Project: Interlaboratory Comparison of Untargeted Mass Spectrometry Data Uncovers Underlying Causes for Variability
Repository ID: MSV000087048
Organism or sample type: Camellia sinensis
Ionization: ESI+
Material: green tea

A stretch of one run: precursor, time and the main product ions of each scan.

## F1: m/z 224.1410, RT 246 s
mz | INTENSITY
:--- | :---
58.064 | 241
79.054 | 943
91.055 | 309
93.070 | 3711
94.074 | 365
97.969 | 962
101.950 | 2278
119.052 | 219
121.065 | 3159
122.070 | 433
137.967 | 320
138.973 | 570
141.958 | 565
165.055 | 9999
166.059 | 1305
182.961 | 278
194.001 | 246

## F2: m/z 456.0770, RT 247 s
mz | INTENSITY
:--- | :---
123.045 | 394
139.040 | 795
262.000 | 203
304.010 | 9999
305.013 | 1755
306.007 | 1174
316.010 | 3276
317.013 | 641
318.006 | 464
438.045 | 292

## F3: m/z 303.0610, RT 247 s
mz | INTENSITY
:--- | :---
135.083 | 1263
137.024 | 9999
139.040 | 8023
147.040 | 1345
153.018 | 1885
163.038 | 1279
165.016 | 2313
166.983 | 3354
168.995 | 1551
175.006 | 3551
179.015 | 1285
201.891 | 3460
207.993 | 1812
221.984 | 1557
261.998 | 7553
263.000 | 2231
271.025 | 1894
276.016 | 3480

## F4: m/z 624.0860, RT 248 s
mz | INTENSITY
:--- | :---
136.021 | 911
139.039 | 1095
153.016 | 1557
167.994 | 1330
287.055 | 1001
304.009 | 1021
319.023 | 1268
334.020 | 6355
335.021 | 1211
336.014 | 484
454.043 | 9999
455.045 | 2803
456.037 | 684
472.050 | 1268
486.031 | 7161
487.033 | 1822
488.027 | 599
605.193 | 538

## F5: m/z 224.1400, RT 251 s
mz | INTENSITY
:--- | :---
60.081 | 336
79.055 | 968
93.070 | 3606
97.970 | 1809
99.969 | 255
101.950 | 1616
119.051 | 501
121.066 | 2909
122.069 | 424
137.965 | 439
138.970 | 337
141.958 | 1025
142.978 | 291
147.044 | 270
165.055 | 9999
166.059 | 950
167.063 | 286
182.960 | 532

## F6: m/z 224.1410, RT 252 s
mz | INTENSITY
:--- | :---
58.065 | 239
60.078 | 231
79.053 | 672
91.051 | 241
93.070 | 3412
94.073 | 292
97.969 | 777
101.951 | 1421
121.066 | 2985
122.068 | 359
137.964 | 362
138.973 | 219
141.933 | 370
141.961 | 885
142.974 | 209
165.055 | 9999
166.062 | 509
182.960 | 563

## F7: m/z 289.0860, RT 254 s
mz | INTENSITY
:--- | :---
111.008 | 407
123.044 | 360
139.040 | 9999
140.043 | 954
147.042 | 200
151.040 | 610
163.039 | 1164
179.070 | 663
205.049 | 1391
206.055 | 259
247.057 | 317
271.059 | 370

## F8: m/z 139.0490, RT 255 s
mz | INTENSITY
:--- | :---
56.965 | 1150
58.987 | 360
68.028 | 347
79.018 | 786
80.972 | 981
93.033 | 1342
98.961 | 9999
98.985 | 8400
99.962 | 406
100.957 | 2854
102.014 | 5432
110.070 | 704
111.045 | 989
111.059 | 597
121.031 | 1869
121.971 | 429
122.037 | 609
122.049 | 690

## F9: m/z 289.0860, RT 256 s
mz | INTENSITY
:--- | :---
123.044 | 1775
139.039 | 9999
140.041 | 646
147.044 | 918
151.043 | 594
163.041 | 1135
165.057 | 1039
165.911 | 420
179.073 | 1127
191.064 | 529
194.027 | 444
205.049 | 1312
206.940 | 390
229.051 | 505
233.977 | 378
245.113 | 390
247.138 | 390
271.084 | 694

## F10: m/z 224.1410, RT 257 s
mz | INTENSITY
:--- | :---
60.080 | 286
79.056 | 952
93.070 | 2705
94.076 | 290
97.969 | 1184
101.951 | 1931
121.066 | 2622
122.068 | 265
165.055 | 9999
166.057 | 817
182.959 | 344

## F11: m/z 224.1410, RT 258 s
mz | INTENSITY
:--- | :---
60.081 | 222
79.054 | 850
91.055 | 419
93.070 | 2731
94.073 | 658
97.970 | 933
101.951 | 1272
113.964 | 279
119.050 | 426
121.065 | 2719
141.935 | 327
141.960 | 779
142.975 | 259
165.055 | 9999
166.060 | 806
182.961 | 256

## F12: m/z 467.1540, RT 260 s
mz | INTENSITY
:--- | :---
131.050 | 6908
132.053 | 701
163.039 | 9999
164.044 | 1075
287.092 | 1677
288.095 | 315
319.081 | 5073
320.084 | 832

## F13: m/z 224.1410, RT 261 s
mz | INTENSITY
:--- | :---
58.065 | 267
60.079 | 323
79.056 | 409
91.055 | 244
93.070 | 2930
94.074 | 297
97.969 | 1145
101.951 | 1718
119.049 | 683
121.066 | 2941
122.068 | 369
137.963 | 252
141.940 | 348
141.961 | 683
165.056 | 9999
166.060 | 835

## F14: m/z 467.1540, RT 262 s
mz | INTENSITY
:--- | :---
131.050 | 7841
132.053 | 659
163.040 | 9999
164.042 | 1108
287.092 | 1578
288.094 | 434
317.101 | 285
319.081 | 5146
320.084 | 1177

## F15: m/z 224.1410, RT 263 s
mz | INTENSITY
:--- | :---
77.037 | 291
79.055 | 702
91.053 | 288
93.070 | 2762
94.074 | 388
97.969 | 1415
99.971 | 361
101.950 | 1762
119.048 | 384
121.065 | 2977
137.964 | 310
138.973 | 286
141.935 | 507
141.959 | 606
142.976 | 441
165.055 | 9999
166.058 | 958
182.965 | 351

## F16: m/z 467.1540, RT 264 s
mz | INTENSITY
:--- | :---
131.051 | 5644
132.052 | 695
138.058 | 462
139.037 | 413
147.045 | 428
151.038 | 655
153.020 | 1258
163.039 | 9999
164.044 | 1091
262.047 | 391
287.088 | 1166
311.077 | 458
319.080 | 6616
320.083 | 564
321.058 | 3845
347.165 | 422
427.336 | 669
429.112 | 1023

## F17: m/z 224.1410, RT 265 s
mz | INTENSITY
:--- | :---
58.065 | 478
60.081 | 281
79.054 | 967
91.053 | 295
93.070 | 3971
94.072 | 342
97.968 | 1038
101.951 | 1875
119.051 | 469
121.066 | 3274
122.072 | 312
141.935 | 439
141.961 | 586
142.979 | 407
165.055 | 9999
166.060 | 812
169.142 | 252
182.962 | 323

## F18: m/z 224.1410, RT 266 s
mz | INTENSITY
:--- | :---
79.055 | 441
91.055 | 331
93.070 | 2693
94.074 | 293
97.970 | 1362
101.950 | 2541
119.053 | 648
121.066 | 2638
141.958 | 713
142.977 | 244
143.971 | 213
165.055 | 9999
166.059 | 1243
182.963 | 233

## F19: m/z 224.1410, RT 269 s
mz | INTENSITY
:--- | :---
58.065 | 410
79.054 | 640
91.054 | 338
93.070 | 3222
97.970 | 2026
101.950 | 2609
110.061 | 547
119.050 | 564
121.066 | 3040
136.039 | 331
137.964 | 447
141.960 | 1116
142.977 | 476
154.051 | 4963
155.051 | 679
165.056 | 9999
166.058 | 1374
182.963 | 372

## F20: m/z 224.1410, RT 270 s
mz | INTENSITY
:--- | :---
58.067 | 427
60.080 | 236
77.038 | 287
79.055 | 745
93.071 | 2981
97.971 | 917
101.949 | 1999
119.050 | 470
121.066 | 2892
122.067 | 228
137.965 | 330
141.956 | 367
154.050 | 807
162.993 | 242
163.146 | 229
165.055 | 9999
166.060 | 1043
182.960 | 276

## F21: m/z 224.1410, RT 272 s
mz | INTENSITY
:--- | :---
79.054 | 695
93.070 | 3679
94.073 | 468
97.970 | 1099
101.951 | 1853
119.050 | 417
120.059 | 272
121.065 | 3200
138.965 | 518
141.962 | 324
142.976 | 476
154.052 | 379
165.055 | 9999
166.060 | 884
182.961 | 405

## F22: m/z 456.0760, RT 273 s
mz | INTENSITY
:--- | :---
123.043 | 1025
139.040 | 8857
149.024 | 710
163.039 | 583
167.035 | 599
167.997 | 446
181.051 | 442
205.051 | 518
271.061 | 476
303.061 | 548
304.009 | 9999
304.051 | 498
305.008 | 2096
306.004 | 662
316.009 | 6728
317.012 | 1678
317.999 | 749
438.041 | 1094

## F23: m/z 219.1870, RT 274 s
mz | INTENSITY
:--- | :---
119.086 | 365
121.104 | 493
136.932 | 1868
161.137 | 484
178.123 | 664
203.143 | 9999
204.147 | 1552

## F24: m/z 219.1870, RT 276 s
mz | INTENSITY
:--- | :---
119.051 | 1407
121.101 | 502
134.954 | 403
136.932 | 3947
161.134 | 449
175.146 | 549
178.126 | 1441
203.143 | 9999
204.145 | 1676

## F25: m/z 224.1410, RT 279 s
mz | INTENSITY
:--- | :---
58.065 | 401
60.082 | 270
79.054 | 741
93.070 | 3685
97.969 | 1426
101.951 | 2216
121.065 | 3397
141.935 | 371
141.959 | 980
142.977 | 608
165.055 | 9999
166.058 | 1125
182.962 | 337

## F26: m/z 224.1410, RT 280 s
mz | INTENSITY
:--- | :---
79.054 | 550
83.087 | 328
93.070 | 3394
97.969 | 1108
101.951 | 1884
119.050 | 408
121.065 | 2356
137.962 | 381
138.972 | 461
141.956 | 463
141.966 | 351
163.146 | 430
165.055 | 9999
166.052 | 424
166.062 | 654
180.176 | 562
181.169 | 344
208.168 | 456

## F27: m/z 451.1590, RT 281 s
mz | INTENSITY
:--- | :---
131.050 | 7026
132.054 | 816
147.045 | 9999
148.048 | 1105
287.093 | 1374
288.098 | 320
303.087 | 4956
304.090 | 862
413.272 | 376

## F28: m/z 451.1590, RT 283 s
mz | INTENSITY
:--- | :---
131.050 | 6591
132.051 | 398
139.040 | 327
147.044 | 9999
148.048 | 1042
149.051 | 263
165.055 | 215
181.047 | 204
287.095 | 1748
288.093 | 224
301.066 | 264
303.077 | 1689
303.093 | 2759
304.091 | 749
305.095 | 204
413.263 | 704

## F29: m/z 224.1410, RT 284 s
mz | INTENSITY
:--- | :---
58.066 | 413
60.080 | 234
79.054 | 572
91.053 | 236
93.070 | 2298
94.076 | 285
97.969 | 826
101.951 | 1763
119.048 | 233
121.065 | 2992
137.965 | 292
138.972 | 221
141.960 | 277
142.979 | 248
165.055 | 9999
166.058 | 1058
182.961 | 358

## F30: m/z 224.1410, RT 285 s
mz | INTENSITY
:--- | :---
79.054 | 637
91.053 | 240
93.070 | 3195
97.969 | 1195
101.950 | 1962
119.051 | 438
121.065 | 2339
138.970 | 339
141.935 | 238
141.961 | 491
142.978 | 257
165.055 | 9999
166.058 | 908
182.965 | 235

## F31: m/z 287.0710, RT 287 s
mz | INTENSITY
:--- | :---
123.042 | 3424
132.975 | 765
139.040 | 9999
140.040 | 1056
163.043 | 1912
165.054 | 1779
165.911 | 1059
167.038 | 1235
189.093 | 808
205.044 | 1587
213.080 | 1015
223.046 | 1029
226.221 | 823
231.818 | 750
241.126 | 852
247.034 | 823
249.042 | 2236
249.053 | 2446

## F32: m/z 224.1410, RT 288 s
mz | INTENSITY
:--- | :---
60.082 | 394
79.054 | 865
91.056 | 252
93.071 | 3794
97.969 | 879
99.969 | 279
101.950 | 2707
109.109 | 340
119.049 | 416
121.065 | 3040
122.068 | 313
137.966 | 451
141.935 | 294
141.960 | 671
142.978 | 530
165.055 | 9999
166.058 | 1267
182.961 | 549

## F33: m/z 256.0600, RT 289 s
mz | INTENSITY
:--- | :---
136.931 | 318
165.978 | 387
194.010 | 9999
195.012 | 1166
196.006 | 792

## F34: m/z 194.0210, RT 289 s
mz | INTENSITY
:--- | :---
71.950 | 623
72.937 | 891
110.071 | 471
112.982 | 211
113.964 | 3475
114.966 | 261
115.963 | 409
135.045 | 1709
136.022 | 527
136.047 | 295
138.067 | 9999
139.071 | 586
165.978 | 602

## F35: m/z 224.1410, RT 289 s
mz | INTENSITY
:--- | :---
58.064 | 464
60.082 | 439
79.054 | 931
91.053 | 278
93.070 | 3207
97.969 | 900
101.950 | 2945
119.051 | 397
121.065 | 2091
122.067 | 360
138.969 | 200
141.934 | 433
141.959 | 450
142.977 | 269
165.055 | 9999
166.051 | 423
166.061 | 1023
182.961 | 326

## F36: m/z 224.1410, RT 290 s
mz | INTENSITY
:--- | :---
58.065 | 266
60.081 | 263
79.055 | 862
91.054 | 206
93.070 | 2715
97.970 | 630
99.035 | 233
99.967 | 262
101.950 | 2360
119.048 | 433
121.065 | 3339
137.962 | 265
141.958 | 320
165.055 | 9999
166.058 | 1113

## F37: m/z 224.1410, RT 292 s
mz | INTENSITY
:--- | :---
58.064 | 238
60.081 | 242
79.054 | 547
91.055 | 276
93.070 | 2761
94.073 | 330
97.969 | 842
101.951 | 1690
119.049 | 325
121.066 | 2849
122.066 | 328
137.964 | 336
141.955 | 257
142.981 | 432
165.055 | 9999
166.057 | 575
166.067 | 355
182.964 | 263

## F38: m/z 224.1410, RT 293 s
mz | INTENSITY
:--- | :---
58.065 | 258
60.083 | 284
79.055 | 574
93.070 | 3385
94.076 | 235
97.968 | 1092
99.970 | 270
101.949 | 2678
119.051 | 774
121.065 | 3266
138.971 | 415
141.937 | 304
141.963 | 349
142.973 | 253
165.055 | 9999
166.059 | 1423
167.061 | 256
182.963 | 445

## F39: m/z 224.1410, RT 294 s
mz | INTENSITY
:--- | :---
58.066 | 356
79.054 | 567
91.055 | 266
93.071 | 4088
94.075 | 489
97.970 | 721
101.950 | 2307
119.049 | 658
121.066 | 2371
122.069 | 450
137.971 | 221
138.970 | 372
141.938 | 257
141.957 | 520
165.055 | 9999
166.060 | 1294

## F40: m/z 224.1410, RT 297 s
mz | INTENSITY
:--- | :---
58.065 | 321
60.080 | 211
79.055 | 837
91.052 | 241
93.070 | 3385
97.969 | 765
99.971 | 310
101.951 | 3090
119.050 | 517
121.065 | 3685
122.071 | 305
137.967 | 329
141.935 | 226
141.960 | 364
165.055 | 9999
166.056 | 1119
182.964 | 517

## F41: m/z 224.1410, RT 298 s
mz | INTENSITY
:--- | :---
58.066 | 265
79.053 | 682
93.069 | 2760
97.944 | 222
97.970 | 848
101.950 | 2228
119.048 | 491
121.065 | 2637
122.071 | 405
137.963 | 526
141.958 | 277
142.975 | 348
165.055 | 9999
166.056 | 983
182.962 | 293

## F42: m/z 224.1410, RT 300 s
mz | INTENSITY
:--- | :---
58.067 | 437
60.080 | 314
79.054 | 826
91.055 | 297
93.071 | 2525
94.074 | 288
97.970 | 532
101.950 | 1774
119.051 | 299
121.065 | 2036
122.068 | 317
137.966 | 293
138.972 | 395
141.960 | 292
142.977 | 235
165.055 | 9999
166.058 | 970
182.960 | 280

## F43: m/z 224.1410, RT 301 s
mz | INTENSITY
:--- | :---
79.055 | 1077
93.070 | 4345
97.968 | 788
101.951 | 2199
119.050 | 556
121.066 | 2947
122.068 | 362
137.960 | 256
141.936 | 202
141.959 | 795
142.975 | 375
165.055 | 9999
166.058 | 895
182.963 | 494

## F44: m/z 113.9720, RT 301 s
mz | INTENSITY
:--- | :---
58.065 | 2005
59.069 | 4011
65.041 | 1747
72.936 | 6601
75.026 | 3928
77.038 | 9999
79.058 | 2925
83.075 | 1337
105.006 | 2423
113.975 | 1421

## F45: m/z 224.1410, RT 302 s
mz | INTENSITY
:--- | :---
58.067 | 406
60.080 | 347
79.055 | 888
93.071 | 4002
94.074 | 434
97.969 | 715
101.950 | 3255
121.066 | 2888
122.072 | 245
137.964 | 471
138.969 | 231
141.936 | 233
141.950 | 267
141.961 | 638
142.976 | 327
165.055 | 9999
166.058 | 623
182.960 | 313

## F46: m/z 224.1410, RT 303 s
mz | INTENSITY
:--- | :---
79.055 | 790
93.071 | 3286
97.968 | 605
101.950 | 2698
119.049 | 496
121.066 | 2438
137.962 | 305
141.957 | 331
142.974 | 276
165.055 | 9999
166.060 | 955
182.964 | 286

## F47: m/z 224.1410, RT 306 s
mz | INTENSITY
:--- | :---
58.067 | 343
77.038 | 313
79.055 | 799
91.054 | 297
93.070 | 2992
94.074 | 583
95.098 | 323
97.968 | 1144
101.950 | 2866
119.049 | 517
121.065 | 3492
122.069 | 415
138.971 | 236
141.934 | 364
141.960 | 317
142.977 | 445
165.054 | 9999
166.060 | 1298

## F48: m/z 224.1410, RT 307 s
mz | INTENSITY
:--- | :---
58.064 | 355
60.080 | 205
79.055 | 794
91.053 | 248
93.070 | 3143
97.969 | 1039
99.971 | 260
101.949 | 2760
119.050 | 343
120.052 | 226
121.065 | 2446
122.068 | 231
138.974 | 284
141.960 | 487
142.978 | 401
165.055 | 9999
166.059 | 1073
182.960 | 463

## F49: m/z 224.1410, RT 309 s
mz | INTENSITY
:--- | :---
58.065 | 215
60.082 | 217
79.054 | 617
93.069 | 2790
94.076 | 227
97.968 | 552
99.971 | 302
101.950 | 2902
119.049 | 430
121.065 | 2486
122.069 | 363
137.962 | 466
141.935 | 246
141.959 | 421
142.974 | 253
165.055 | 9999
166.058 | 1070
182.962 | 312

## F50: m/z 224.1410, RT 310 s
mz | INTENSITY
:--- | :---
58.064 | 224
60.081 | 498
79.052 | 780
91.054 | 232
93.070 | 3997
94.076 | 318
97.968 | 600
101.950 | 2725
119.052 | 571
121.065 | 2642
122.066 | 319
138.974 | 359
141.935 | 234
141.958 | 271
142.978 | 286
165.055 | 9999
166.059 | 1111
167.060 | 251

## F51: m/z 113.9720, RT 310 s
mz | INTENSITY
:--- | :---
58.065 | 8467
71.029 | 1401
72.047 | 1246
75.009 | 1734
75.031 | 3468
77.038 | 9999
77.044 | 1556
88.040 | 1180
91.055 | 3724
93.900 | 1067
94.986 | 1734
96.089 | 1588

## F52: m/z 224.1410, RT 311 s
mz | INTENSITY
:--- | :---
58.066 | 303
60.082 | 287
79.056 | 679
91.054 | 305
93.070 | 3032
97.971 | 351
101.950 | 2670
119.051 | 503
121.066 | 2592
122.068 | 214
137.965 | 241
138.971 | 321
141.959 | 571
142.978 | 261
165.055 | 9999
166.057 | 834
187.128 | 219

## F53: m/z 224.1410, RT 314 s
mz | INTENSITY
:--- | :---
58.066 | 496
60.080 | 253
79.054 | 683
93.070 | 3088
94.073 | 308
97.969 | 869
98.963 | 300
101.950 | 2756
119.048 | 684
121.065 | 2980
122.068 | 553
137.966 | 360
141.957 | 265
142.976 | 667
165.055 | 9999
166.057 | 1193
182.961 | 358

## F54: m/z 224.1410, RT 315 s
mz | INTENSITY
:--- | :---
60.082 | 389
79.054 | 890
91.055 | 411
93.070 | 2406
97.970 | 454
101.950 | 1950
119.052 | 279
121.065 | 2681
122.069 | 232
138.974 | 252
141.961 | 431
165.056 | 9999
166.056 | 940

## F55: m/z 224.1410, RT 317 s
mz | INTENSITY
:--- | :---
58.065 | 327
60.081 | 422
79.055 | 1118
91.055 | 372
93.070 | 2905
97.968 | 752
99.970 | 265
101.950 | 2817
119.048 | 271
121.066 | 4215
122.070 | 340
137.965 | 252
141.938 | 276
141.957 | 424
142.977 | 407
165.055 | 9999
166.058 | 1251
182.961 | 295

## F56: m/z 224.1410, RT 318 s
mz | INTENSITY
:--- | :---
60.079 | 400
77.037 | 310
79.053 | 495
93.070 | 2754
95.085 | 500
97.970 | 595
99.970 | 310
101.950 | 2036
121.066 | 2521
137.967 | 342
138.969 | 374
141.938 | 247
141.959 | 284
142.975 | 454
165.055 | 9999
166.059 | 892

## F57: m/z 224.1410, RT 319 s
mz | INTENSITY
:--- | :---
58.065 | 384
60.081 | 285
79.055 | 880
93.070 | 3639
95.088 | 255
97.969 | 574
99.971 | 448
101.951 | 2864
119.051 | 546
121.065 | 2683
137.964 | 326
138.972 | 357
141.935 | 264
142.976 | 479
165.055 | 9999
166.059 | 1104
175.152 | 255
182.963 | 403

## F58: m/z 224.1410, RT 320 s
mz | INTENSITY
:--- | :---
58.065 | 498
79.055 | 867
91.054 | 357
93.070 | 3337
94.076 | 233
97.969 | 509
99.969 | 210
101.950 | 2456
119.048 | 433
121.066 | 3143
122.068 | 306
137.966 | 381
138.973 | 239
141.935 | 234
142.979 | 236
165.056 | 9999
166.059 | 1267
182.961 | 333

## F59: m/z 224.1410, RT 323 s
mz | INTENSITY
:--- | :---
60.081 | 342
79.055 | 766
93.070 | 3038
94.074 | 383
95.086 | 347
101.950 | 1780
119.048 | 362
121.065 | 2786
122.065 | 290
137.965 | 281
141.936 | 249
165.055 | 9999
166.057 | 982
167.058 | 297
182.963 | 409
207.032 | 1186
208.034 | 722
209.028 | 325

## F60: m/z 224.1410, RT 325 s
mz | INTENSITY
:--- | :---
58.064 | 211
79.055 | 676
91.055 | 259
93.071 | 3194
97.963 | 238
101.950 | 2292
119.054 | 409
121.065 | 2335
137.967 | 226
141.960 | 245
142.967 | 247
142.978 | 235
165.055 | 9999
166.058 | 1163
185.011 | 241
207.031 | 1780
208.034 | 313
209.034 | 262

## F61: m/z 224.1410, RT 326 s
mz | INTENSITY
:--- | :---
58.065 | 292
79.054 | 744
91.055 | 306
93.070 | 2925
94.073 | 262
97.971 | 355
101.950 | 2209
119.051 | 294
121.065 | 2951
137.964 | 300
141.022 | 204
141.933 | 210
165.055 | 9999
166.060 | 1355
167.002 | 814
185.013 | 463
207.035 | 206

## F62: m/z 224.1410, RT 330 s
mz | INTENSITY
:--- | :---
58.064 | 316
79.054 | 903
81.069 | 206
91.055 | 379
93.070 | 3764
94.074 | 547
97.971 | 403
100.113 | 560
101.950 | 2269
119.050 | 375
121.065 | 2709
122.068 | 398
137.963 | 457
141.937 | 217
142.978 | 520
165.055 | 9999
166.060 | 716
167.058 | 239

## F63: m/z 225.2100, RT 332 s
mz | INTENSITY
:--- | :---
61.040 | 325
83.086 | 993
100.112 | 9999
101.116 | 634
101.950 | 381
121.065 | 253
143.118 | 3232
144.120 | 226
165.056 | 915

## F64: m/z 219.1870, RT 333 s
mz | INTENSITY
:--- | :---
58.065 | 368
92.047 | 792
118.920 | 862
119.048 | 1876
120.052 | 375
121.103 | 653
133.064 | 487
133.104 | 684
135.046 | 1012
136.931 | 7139
142.062 | 394
161.097 | 381
163.039 | 606
178.126 | 3166
179.126 | 606
203.143 | 9999
204.150 | 1560

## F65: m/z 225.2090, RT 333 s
mz | INTENSITY
:--- | :---
61.039 | 355
83.086 | 1140
93.070 | 573
100.112 | 9999
101.115 | 651
101.950 | 637
121.066 | 427
143.119 | 3241
144.119 | 264
165.056 | 1638
166.058 | 378

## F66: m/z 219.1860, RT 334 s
mz | INTENSITY
:--- | :---
58.066 | 808
59.073 | 443
92.047 | 566
118.922 | 1128
119.049 | 2798
135.047 | 1366
136.932 | 9999
142.066 | 347
154.938 | 808
161.132 | 637
163.037 | 1041
163.078 | 702
165.053 | 881
178.123 | 3707
186.038 | 738
203.142 | 3413
204.147 | 974
207.034 | 452

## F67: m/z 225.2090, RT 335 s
mz | INTENSITY
:--- | :---
60.080 | 228
61.039 | 220
79.053 | 731
83.085 | 1294
91.057 | 228
93.071 | 1896
94.072 | 381
97.971 | 233
99.968 | 236
100.112 | 9999
101.117 | 511
101.950 | 2212
121.066 | 2214
142.976 | 304
143.118 | 2553
144.127 | 295
165.055 | 5437
166.059 | 1105

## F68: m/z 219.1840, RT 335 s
mz | INTENSITY
:--- | :---
58.065 | 584
91.053 | 438
92.050 | 863
118.922 | 1095
119.050 | 2595
120.053 | 326
135.046 | 301
136.932 | 9999
142.064 | 925
154.938 | 608
163.033 | 1123
163.041 | 2849
178.122 | 3503
180.901 | 359
180.967 | 316
188.120 | 326
203.146 | 1738
204.144 | 541

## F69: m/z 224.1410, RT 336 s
mz | INTENSITY
:--- | :---
79.053 | 429
83.086 | 531
93.070 | 3017
94.074 | 239
97.969 | 465
100.112 | 4251
101.118 | 305
101.950 | 3331
119.050 | 725
121.066 | 2736
137.963 | 210
138.967 | 295
141.935 | 234
142.978 | 480
143.119 | 1710
165.055 | 9999
166.060 | 891
182.961 | 348

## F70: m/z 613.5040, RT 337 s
mz | INTENSITY
:--- | :---
163.041 | 1916
213.155 | 2596
247.204 | 2873
261.216 | 5193
263.241 | 2017
287.173 | 2787
317.240 | 2168
319.078 | 1940
333.234 | 2211
334.235 | 2118
335.242 | 2073
335.264 | 5634
337.276 | 4258
503.429 | 1916
521.452 | 3243
539.444 | 2268
595.471 | 9999
596.485 | 1806

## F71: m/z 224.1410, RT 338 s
mz | INTENSITY
:--- | :---
58.064 | 349
60.082 | 368
79.053 | 745
83.086 | 263
93.070 | 3721
97.969 | 549
100.112 | 3650
101.116 | 241
101.950 | 2723
121.067 | 2607
122.067 | 408
137.964 | 309
138.972 | 246
141.933 | 473
142.978 | 261
143.118 | 822
165.055 | 9999
166.058 | 999

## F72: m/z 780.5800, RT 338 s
mz | INTENSITY
:--- | :---
184.073 | 9999
185.074 | 361

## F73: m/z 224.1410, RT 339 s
mz | INTENSITY
:--- | :---
58.065 | 324
77.041 | 246
79.055 | 976
93.070 | 3119
94.072 | 210
97.968 | 330
99.969 | 278
100.114 | 1981
101.952 | 2148
121.065 | 3418
122.068 | 371
137.964 | 416
138.965 | 272
142.976 | 292
143.119 | 732
165.055 | 9999
166.057 | 1014

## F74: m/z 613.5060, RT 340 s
mz | INTENSITY
:--- | :---
123.115 | 4549
131.093 | 2416
135.118 | 3868
149.131 | 2559
255.206 | 2360
259.205 | 3044
261.220 | 6900
279.228 | 3101
335.248 | 3810
335.260 | 9999
337.275 | 4853
341.282 | 3016
460.686 | 4153
503.374 | 5946
518.395 | 2473
595.457 | 4080
595.485 | 5532
596.474 | 6657
